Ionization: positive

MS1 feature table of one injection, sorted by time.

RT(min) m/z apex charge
14.79 141.989 8.2e1 -
14.79 512.517 7.2e1 -
14.79 486.411 6.8e1 -
14.79 461.395 5.9e1 -
14.79 393.322 4.0e1 -
14.80 551.531 8.6e1 -
14.80 460.397 7.6e1 -
14.80 660.640 6.8e1 -
14.80 141.962 5.5e1 -
14.80 145.963 5.2e1 -
14.80 513.419 5.0e1 -
14.81 500.425 9.0e1 -
14.81 554.466 6.6e1 -
14.81 635.622 5.9e1 -
14.81 440.351 5.8e1 -
14.81 379.317 4.7e1 -
14.82 592.583 1.4e2 -
14.82 529.444 9.5e1 -
14.82 503.442 9.0e1 -
14.82 463.412 8.9e1 -
14.82 577.550 7.1e1 -
14.82 534.504 1.8e2 -
14.82 143.966 1.0e2 -
14.82 529.451 9.7e1 -
14.82 658.626 6.0e1 -
14.82 674.662 5.2e1 -
14.82 457.362 4.0e1 -
14.83 493.462 1.6e2 -
14.83 594.594 1.2e2 -
14.83 540.458 9.0e1 -
14.83 525.522 8.6e1 -
14.83 648.636 8.5e1 -
14.83 527.442 7.1e1 -
14.83 596.621 6.8e1 -
14.83 575.538 6.7e1 -
14.83 672.639 5.4e1 -
14.83 668.604 4.1e1 -
14.84 540.553 1.1e2 -
14.84 531.467 8.7e1 -
14.84 539.535 7.6e1 -
14.84 607.600 7.0e1 -
14.84 391.293 5.1e1 -
14.84 647.637 4.7e1 -
14.85 517.456 9.1e1 -
14.85 512.525 8.6e1 -
14.85 473.383 6.1e1 -
14.85 458.374 4.8e1 -
14.85 664.672 4.8e1 -
14.85 284.296 4.5e1 -
14.85 611.638 4.4e1 -
14.86 512.417 9.7e1 -
14.86 642.584 7.2e1 -
14.86 619.596 6.7e1 -
14.86 511.512 6.6e1 -
14.86 432.364 5.4e1 -
14.86 499.413 5.2e1 -
14.86 407.347 4.7e1 -
14.86 640.570 4.4e1 -
14.87 528.440 1.6e2 -
14.87 584.515 1.1e2 -
14.87 662.664 6.4e1 -
14.87 414.413 6.2e1 -
14.87 554.565 1.3e2 -
14.87 535.506 9.8e1 -
14.87 497.494 9.1e1 -
14.87 487.393 8.0e1 -
14.87 624.640 6.4e1 -
14.88 577.558 8.0e1 -
14.88 617.585 6.2e1 -
14.88 611.627 5.0e1 -
14.89 551.541 8.7e1 -
14.89 501.418 7.0e1 -
14.89 568.483 6.5e1 -
14.89 485.499 6.1e1 -
14.89 443.449 5.1e1 -
14.89 391.299 5.0e1 -
14.89 406.349 4.6e1 -
14.89 458.472 4.2e1 -
14.89 158.969 4.1e1 -
14.89 174.964 4.0e1 -
14.90 477.425 1.1e2 -
14.90 636.634 1.0e2 -
14.90 658.522 9.6e1 -
14.90 396.350 8.0e1 -
14.90 433.362 5.7e1 -
14.90 241.894 5.1e1 -
14.90 459.368 5.1e1 -
14.90 443.343 4.9e1 -
14.90 397.355 4.8e1 -
14.91 439.412 9.8e1 -
14.91 614.570 8.9e1 -
14.91 525.513 8.4e1 -
14.91 460.389 7.9e1 -
14.91 612.545 6.1e1 -
14.91 647.630 6.0e1 -
14.91 555.561 5.7e1 -
14.91 599.531 4.9e1 -
14.91 382.350 4.2e1 -
14.92 600.546 9.6e1 -
14.92 557.491 7.9e1 -
